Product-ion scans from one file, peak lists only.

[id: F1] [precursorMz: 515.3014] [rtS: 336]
#mz|int
121.0284|199
214.9982|999
215.0232|676
219.9125|190
304.2943|296

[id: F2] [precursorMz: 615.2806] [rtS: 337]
#mz|int
51.7577|573
65.2062|495
67.5532|468
101.6447|464
151.4730|531
246.0302|527
255.7036|567
392.6339|515
465.2657|999
509.2530|862

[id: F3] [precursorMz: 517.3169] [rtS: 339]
#mz|int
73.0349|112
121.0280|191
215.1545|582
215.1793|490
517.3135|999

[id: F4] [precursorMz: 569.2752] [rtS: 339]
#mz|int
97.0842|66
215.0114|707
304.2914|107
435.2152|131
465.2624|999
479.2048|135
509.2520|722
551.2634|296

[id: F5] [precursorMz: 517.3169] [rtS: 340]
#mz|int
65.0276|103
86.9856|123
93.0328|197
215.1733|999
233.0484|120
304.2732|160
355.4101|105
357.0612|120
413.3042|99

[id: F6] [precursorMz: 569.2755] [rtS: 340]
#mz|int
59.0124|181
301.1419|350
435.2147|999
538.5760|213

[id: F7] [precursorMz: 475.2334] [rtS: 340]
#mz|int
55.0177|63
68.9943|12
71.0125|13
73.0281|111
99.0074|999
117.0181|144
310.8643|11
334.9058|11

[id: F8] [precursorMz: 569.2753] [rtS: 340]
#mz|int
121.0281|143
189.1273|225
220.8227|217
273.7490|138
301.1438|270
324.6772|153
346.2897|148
370.1364|160
403.0700|142
435.2194|999
465.2631|600
479.2054|758

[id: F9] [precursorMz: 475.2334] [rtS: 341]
#mz|int
55.0178|37
68.9945|13
72.0797|10
73.0282|40
99.0074|999
117.0179|134

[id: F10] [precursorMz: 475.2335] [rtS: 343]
#mz|int
54.0082|12
55.0177|19
66.0924|13
73.0281|46
99.0074|999
117.0183|119
208.9085|14
343.0284|17
445.9663|13

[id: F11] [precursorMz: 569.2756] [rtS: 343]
#mz|int
88.0140|515
100.9421|533
112.0471|611
220.8205|961
397.9398|539
435.2202|999
440.8047|541

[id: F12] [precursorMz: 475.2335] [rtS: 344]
#mz|int
55.0177|44
59.0126|17
73.0282|19
99.0074|999
117.0181|100
